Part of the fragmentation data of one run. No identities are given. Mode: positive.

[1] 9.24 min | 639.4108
S, >40%: 639.405. M, 10-40%: 226.951; 386.236; 637.383. W, <10%: 91.049; 137.099; 173.100; 235.158; 237.140; 258.094; 265.954; 310.165; 333.178; 335.030; 338.213; 343.213; 385.228; 432.915; 492.254; 506.862; 560.859; 569.313; 569.320; 571.309; 573.352; 622.815; 637.300; 637.490.

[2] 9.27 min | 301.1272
S, >40%: 301.128. M, 10-40%: 184.887; 229.265; 258.266; 273.202; 298.311; 299.187; 299.312. W, <10%: 66.077; 95.086; 133.090; 180.047; 185.891; 191.108; 205.762; 218.884; 220.944; 230.868; 234.948; 239.154; 252.879; 257.269; 259.185; 271.130; 278.092; 293.201; 297.723; 299.143.

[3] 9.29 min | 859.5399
S, >40%: 226.950; 859.538. M, 10-40%: 158.962; 175.088; 299.147; 327.225; 362.926; 363.930; 385.233; 390.252; 441.293; 494.565; 497.358; 522.588; 529.032; 540.853; 582.971; 693.367; 719.856; 754.393; 774.749; 796.779; 854.589; 855.464; 855.583; 856.478; 856.576; 857.527.

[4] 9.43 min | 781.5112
S, >40%: 781.506. W, <10%: 139.926; 201.034; 226.947; 265.952; 268.162; 301.092; 362.925; 373.102; 375.291; 385.180; 430.912; 453.204; 457.204; 466.352; 471.234; 495.294; 554.305; 567.315; 595.340; 638.408; 667.403; 668.399; 707.431; 708.429; 763.519; 778.514; 779.516.

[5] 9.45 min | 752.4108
S, >40%: 709.381; 710.383; 711.383. M, 10-40%: 693.339; 712.381. W, <10%: 158.969; 226.950; 264.890; 337.230; 387.231; 400.199; 420.219; 425.171; 573.824; 575.852; 591.885; 655.309; 662.403; 665.428; 685.445; 695.373; 709.502; 713.387; 715.397; 748.582; 748.838; 749.494; 750.406.

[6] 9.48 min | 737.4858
S, >40%: 737.483. M, 10-40%: 158.965; 226.953; 243.934; 362.923; 379.304; 401.938; 430.913; 469.911; 558.507; 559.502; 566.882; 734.432; 734.536; 735.445. W, <10%: 265.958; 267.166; 325.230; 382.309; 393.302; 447.237; 469.275; 503.292; 526.316; 553.450; 605.412; 702.879; 735.496.

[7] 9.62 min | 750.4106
S, >40%: 709.379; 710.382; 711.381. M, 10-40%: 712.382. W, <10%: 713.389; 750.403.

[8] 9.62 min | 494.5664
S, >40%: 494.566. M, 10-40%: 111.043; 158.967; 226.950; 235.213; 414.296; 491.285; 492.342; 492.541. W, <10%: 165.129; 175.046; 184.886; 184.984; 207.181; 288.914; 289.928; 362.919; 380.827; 437.231; 440.348; 451.304; 452.975; 453.782; 463.773; 468.348; 492.258; 492.305.

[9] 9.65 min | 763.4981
S, >40%: 763.494. M, 10-40%: 158.968; 179.114; 184.064; 185.043; 223.133; 223.222; 226.952; 236.145; 343.181; 355.065; 430.909; 495.285; 496.295; 507.019; 558.397; 580.471; 598.401; 695.498. W, <10%: 270.325; 291.228; 292.186; 294.938; 392.316; 430.292; 493.894; 670.424; 717.925.

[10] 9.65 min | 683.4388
S, >40%: 683.432. M, 10-40%: 475.292; 615.346. W, <10%: 199.148; 230.065; 231.077; 272.952; 278.195; 299.822; 329.227; 354.260; 354.885; 357.199; 357.285; 375.181; 399.185; 408.331; 409.323; 412.209; 416.975; 426.206; 446.889; 535.350; 550.827; 596.971; 597.321; 669.543; 670.480.

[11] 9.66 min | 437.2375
S, >40%: 437.235. W, <10%: 127.074; 144.079; 195.174; 199.021; 224.174; 241.173; 243.946; 252.880; 253.122; 253.871; 288.927; 301.177; 320.860; 322.858; 353.203; 353.320; 354.207; 358.308; 394.233; 408.741; 431.804; 434.267; 435.219; 435.307; 435.393; 435.457; 435.737.

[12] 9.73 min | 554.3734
S, >40%: 551.349; 554.372. M, 10-40%: 133.089; 139.113; 155.176; 164.023; 216.919; 226.948; 263.159; 279.139; 326.873; 336.255; 417.239; 481.253; 521.852; 529.308; 542.401; 543.390; 551.843; 552.155; 552.356; 552.598. W, <10%: 325.242; 417.325; 418.928; 465.137; 469.914; 485.280.

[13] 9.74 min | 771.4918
S, >40%: 430.913; 771.487. M, 10-40%: 158.964; 226.952; 239.830; 281.275; 301.209; 322.194; 330.214; 362.927; 365.138; 366.242; 393.330; 424.901; 431.911; 434.854; 498.896; 499.907; 506.231; 551.342; 566.886; 568.901; 634.866; 638.829; 693.463; 744.142; 768.519; 769.518.

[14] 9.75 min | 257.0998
S, >40%: 257.100. W, <10%: 109.103; 111.120; 123.080; 132.870; 133.087; 135.040; 161.133; 175.009; 175.124; 177.079; 185.040; 189.161; 195.135; 202.136; 206.995; 207.171; 208.852; 215.892; 217.919; 221.139; 223.139; 233.906; 235.009; 237.189; 240.269; 255.076; 255.112.

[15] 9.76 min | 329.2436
S, >40%: 329.243. M, 10-40%: 268.269; 285.283; 286.280; 286.317; 327.215. W, <10%: 126.878; 129.069; 133.084; 157.099; 181.066; 193.966; 215.189; 217.123; 261.224; 282.273; 285.186; 288.287; 311.228; 319.079; 327.258; 327.335.

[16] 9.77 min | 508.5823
S, >40%: 508.582. M, 10-40%: 235.070. W, <10%: 84.884; 111.038; 167.176; 177.117; 188.850; 211.199; 245.007; 245.104; 288.915; 306.879; 325.277; 366.036; 374.214; 382.837; 437.247; 450.792; 459.215; 467.828; 490.454; 505.261; 506.332.

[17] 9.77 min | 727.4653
S, >40%: 727.461. M, 10-40%: 315.926; 724.588. W, <10%: 194.060; 215.140; 236.157; 252.870; 270.973; 316.133; 321.123; 391.189; 398.962; 408.226; 460.349; 465.218; 469.366; 472.363; 483.965; 528.186; 575.494; 580.859; 626.598; 627.386; 657.354; 665.429; 692.529; 725.499; 725.619.

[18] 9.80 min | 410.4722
S, >40%: 410.472. M, 10-40%: 376.181. W, <10%: 60.035; 214.256; 230.917; 245.064; 246.062; 277.947; 319.307; 323.216; 342.231; 360.925; 408.367.

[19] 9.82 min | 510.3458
S, >40%: 508.579. M, 10-40%: 507.324; 507.809; 508.333; 510.343. W, <10%: 133.091; 185.895; 195.071; 226.954; 236.978; 239.115; 256.265; 272.982; 301.299; 315.191; 341.337; 350.669; 373.888; 417.752; 441.344; 451.254; 454.180; 478.866; 482.286; 499.348; 507.530; 508.194; 508.845.

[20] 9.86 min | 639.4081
S, >40%: 639.405. M, 10-40%: 430.927; 637.348. W, <10%: 133.081; 158.962; 174.935; 205.069; 226.955; 233.732; 238.912; 239.164; 255.179; 265.965; 304.989; 309.304; 339.251; 343.214; 369.896; 400.904; 409.264; 470.993; 489.339; 500.951; 545.571; 553.301; 571.329; 618.608; 623.578.

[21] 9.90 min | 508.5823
S, >40%: 508.581. M, 10-40%: 437.241. W, <10%: 123.113; 155.065; 201.107; 201.164; 225.078; 226.955; 270.316; 276.161; 287.861; 318.805; 363.284; 409.329; 426.189; 433.315; 435.227; 438.321; 441.289; 441.329; 442.335; 451.790; 464.849; 467.415; 471.792; 505.187; 505.336; 506.415.

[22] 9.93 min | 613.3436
S, >40%: 613.338. M, 10-40%: 158.960; 200.956; 226.948; 576.899; 611.362. W, <10%: 168.047; 197.083; 221.975; 228.035; 228.056; 235.135; 252.886; 329.252; 331.176; 334.298; 363.159; 407.961; 430.911; 474.945; 478.171; 514.621; 518.833; 526.837; 549.445; 596.786; 610.655; 611.537.

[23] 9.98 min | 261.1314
S, >40%: 261.130. M, 10-40%: 259.109. W, <10%: 92.923; 129.168; 131.000; 163.005; 215.055; 232.125; 233.902; 240.030; 259.153; 259.191; 259.287.

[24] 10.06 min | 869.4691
S, >40%: 869.464. M, 10-40%: 226.951; 362.924; 430.920; 495.302; 498.900; 566.889; 583.240; 866.527; 867.503. W, <10%: 90.996; 143.084; 294.942; 413.261; 422.875; 436.036; 480.547; 481.567; 482.528; 496.297; 499.910; 597.276; 655.286; 656.290; 702.847; 797.538; 866.618; 867.611.

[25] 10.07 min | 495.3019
S, >40%: 495.301. W, <10%: 158.963; 226.951; 240.099; 288.922; 311.165; 362.926; 492.392; 492.557.

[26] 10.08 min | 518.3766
S, >40%: 305.131; 306.136; 361.192; 362.194; 451.377; 473.317; 474.322. M, 10-40%: 130.870; 149.091; 200.946; 249.067; 270.328; 296.869; 360.297; 452.370; 456.779; 475.330; 485.288; 485.780; 487.263; 518.377. W, <10%: 151.007; 249.143; 256.957; 269.082; 363.201; 418.256; 516.518.

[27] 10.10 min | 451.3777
S, >40%: 451.373. W, <10%: 138.904; 151.098; 184.113; 189.014; 266.224; 301.142; 349.779; 382.289; 389.243; 413.262; 414.267; 449.203; 449.293.

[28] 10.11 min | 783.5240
S, >40%: 709.451; 783.522. M, 10-40%: 226.952; 243.086; 257.183; 281.688; 313.200; 315.107; 373.105; 377.270; 388.226; 497.309; 569.323; 594.387; 680.821; 682.557; 709.662; 710.448; 711.489; 722.764; 723.447; 751.461; 766.519; 767.509; 780.155. W, <10%: 289.711; 309.139; 313.163.

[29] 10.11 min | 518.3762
S, >40%: 361.185; 451.374; 452.373. M, 10-40%: 111.114; 129.986; 155.102; 168.073; 181.203; 199.204; 236.105; 239.140; 249.068; 254.284; 258.167; 270.314; 275.199; 305.132; 361.195; 362.194; 363.201; 386.832; 451.291; 473.322; 487.271; 503.324; 515.349; 515.533; 518.374.

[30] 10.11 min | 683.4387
S, >40%: 683.430. M, 10-40%: 581.180; 680.286; 681.292; 681.336; 681.618. W, <10%: 144.101; 166.069; 188.066; 200.101; 227.074; 234.134; 251.073; 275.275; 287.223; 303.139; 308.199; 320.855; 327.161; 346.915; 398.146; 399.145; 453.306; 505.232; 517.134; 544.219; 680.635; 681.658.

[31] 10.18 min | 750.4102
S, >40%: 709.380; 710.385; 711.380. M, 10-40%: 712.386. W, <10%: 693.341; 713.390.

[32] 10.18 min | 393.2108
S, >40%: 393.210. W, <10%: 149.021; 173.124; 177.085; 192.989; 226.951; 257.074; 259.131; 279.172; 296.756; 333.262; 370.766; 374.227; 390.245; 391.138; 391.201; 391.248.

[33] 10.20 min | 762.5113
S, >40%: 762.507. M, 10-40%: 202.991; 744.493. W, <10%: 118.968; 132.996; 159.001; 160.986; 189.121; 236.148; 246.180; 253.820; 265.954; 286.037; 289.227; 291.910; 306.252; 345.807; 430.920; 453.276; 488.296; 498.378; 543.388; 564.506; 598.391; 618.395; 745.500; 759.443; 760.470.

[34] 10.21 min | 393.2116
S, >40%: 393.207. M, 10-40%: 149.020. W, <10%: 226.954; 320.221; 329.241; 349.332; 350.997; 362.196; 364.267; 380.764; 391.196.

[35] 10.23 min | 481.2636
S, >40%: 481.259. M, 10-40%: 168.051; 311.220; 429.844. W, <10%: 236.144; 251.160; 281.220; 291.233; 293.285; 320.202; 347.911; 395.371; 399.163; 407.196; 441.296; 461.429; 474.786; 478.233; 479.556.

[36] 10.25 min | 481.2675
S, >40%: 481.261. M, 10-40%: 210.116; 265.963; 312.746; 346.973; 423.214; 479.238. W, <10%: 156.027; 170.023; 226.953; 254.286; 256.296; 270.304; 292.161; 316.162; 323.262; 387.089; 400.226; 413.247; 437.225; 442.304; 479.295; 479.366.

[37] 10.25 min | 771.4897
S, >40%: 226.951; 771.486. M, 10-40%: 158.962; 186.122; 430.911; 566.886; 567.907; 681.531; 756.486; 768.532; 769.607. W, <10%: 232.161; 265.139; 265.963; 270.311; 293.098; 297.994; 362.928; 382.299; 437.200; 439.333; 487.262; 498.899; 507.425; 619.552; 679.465; 701.393; 769.669.

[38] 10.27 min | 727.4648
S, >40%: 727.458. M, 10-40%: 237.008; 266.892; 320.862; 524.823; 531.717; 566.893; 592.815; 685.433; 724.609; 725.426; 725.469; 725.612. W, <10%: 203.144; 226.953; 244.141; 290.165; 353.805; 386.236; 455.366; 557.366; 585.404; 595.827; 599.364; 643.933; 692.502; 696.472; 724.497.

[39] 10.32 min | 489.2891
S, >40%: 489.284. M, 10-40%: 92.052; 102.982; 107.969; 158.962; 175.096; 183.129; 218.919; 226.946; 226.984; 233.134; 235.131; 316.266; 321.961; 419.710; 453.307; 454.319; 455.315; 456.396; 457.247; 457.276; 468.991; 474.311; 485.288; 485.779; 486.292; 486.508; 487.332.

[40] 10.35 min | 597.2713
S, >40%: 595.270; 595.377. M, 10-40%: 253.874; 325.118; 327.112; 361.107; 362.927; 430.917; 523.310; 527.339; 558.363; 559.288; 560.290; 561.302; 562.896; 595.321. W, <10%: 109.096; 166.071; 171.068; 183.182; 280.263; 283.012; 290.083; 328.118; 361.034; 364.088; 474.336; 562.348.

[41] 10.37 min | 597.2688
S, >40%: 595.265; 595.381; 597.265. M, 10-40%: 226.949; 559.290; 561.289. W, <10%: 113.023; 171.061; 198.048; 221.186; 281.244; 325.119; 327.109; 361.089; 362.924; 362.969; 364.104; 365.084; 371.240; 463.901; 509.261; 523.311; 528.268; 560.297; 562.284; 563.294; 594.399; 594.611.

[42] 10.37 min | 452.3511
S, >40%: 452.348. W, <10%: 158.967; 226.046; 226.947; 227.941; 255.230; 283.260; 283.314; 287.891; 301.181; 320.869; 361.110; 367.140; 371.152; 386.178; 388.865; 392.051; 413.269; 419.738; 439.901; 449.196; 449.290; 450.199; 450.289; 450.346; 450.488.

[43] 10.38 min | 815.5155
S, >40%: 815.504. M, 10-40%: 117.089; 226.951; 243.937; 266.119; 385.225; 427.274; 430.906; 442.225; 463.807; 540.890; 677.805; 771.644. W, <10%: 242.924; 265.961; 292.087; 322.851; 336.934; 369.226; 401.215; 440.941; 549.244; 553.366; 563.355; 584.461; 623.568; 642.415; 682.931.

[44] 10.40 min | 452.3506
S, >40%: 452.348. W, <10%: 103.038; 149.020; 195.132; 201.132; 226.951; 239.201; 243.964; 258.282; 269.866; 273.057; 275.073; 275.166; 289.901; 318.868; 344.043; 384.904; 385.157; 393.202; 413.267; 413.733; 414.989; 434.889; 449.304; 450.232; 450.378; 450.466; 450.499.

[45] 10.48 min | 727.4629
S, >40%: 727.460. M, 10-40%: 144.104; 145.122; 158.960; 177.118; 226.950; 258.157; 314.269; 318.240; 320.862; 403.298; 405.219; 441.292; 497.988; 522.587; 685.435; 701.461; 724.596; 725.425. W, <10%: 152.109; 252.878; 405.908; 472.812; 522.105; 524.825; 538.547; 724.487; 725.475.

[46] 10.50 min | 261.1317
S, >40%: 261.130. M, 10-40%: 259.088. W, <10%: 125.089; 188.060; 217.854; 227.218; 232.171; 259.114; 259.155; 259.283.

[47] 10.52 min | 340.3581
S, >40%: 340.357. W, <10%: 123.116; 209.136; 256.045; 272.936; 273.044; 278.179; 297.102; 297.167; 311.169; 321.319; 338.342.

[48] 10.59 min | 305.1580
S, >40%: 305.155. M, 10-40%: 303.146. W, <10%: 174.901; 187.223; 217.191; 231.089; 237.220; 259.118; 262.077; 267.143; 276.875; 303.099; 303.312.

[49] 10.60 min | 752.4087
S, >40%: 709.377; 710.383; 711.376; 712.379. M, 10-40%: 158.962; 168.052; 209.036; 226.951; 362.920; 441.303; 472.181; 512.343; 567.889; 631.415; 683.423; 709.709; 750.729. W, <10%: 94.068; 174.123; 186.122; 259.167; 346.955; 430.911; 524.833; 576.382; 706.013; 750.519; 750.582.

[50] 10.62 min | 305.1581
S, >40%: 305.156. W, <10%: 216.906; 303.118.

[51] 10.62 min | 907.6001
S, >40%: 441.296; 489.285; 491.283. M, 10-40%: 226.949; 362.933; 442.297; 453.308; 490.289. W, <10%: 219.140; 227.962; 294.932; 430.918; 443.309; 454.322; 455.309; 493.288; 494.558; 498.895; 566.893; 600.418; 634.865; 636.878; 702.861; 838.827; 903.567; 903.620; 904.566; 905.539.

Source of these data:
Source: Cyanobacteria
Mass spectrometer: maXis
Preparation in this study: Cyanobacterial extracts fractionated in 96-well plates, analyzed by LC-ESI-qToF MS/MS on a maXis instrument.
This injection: method: LC-ESI-qToF MS/MS, maXis
Data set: Cyanobacteria
Accession: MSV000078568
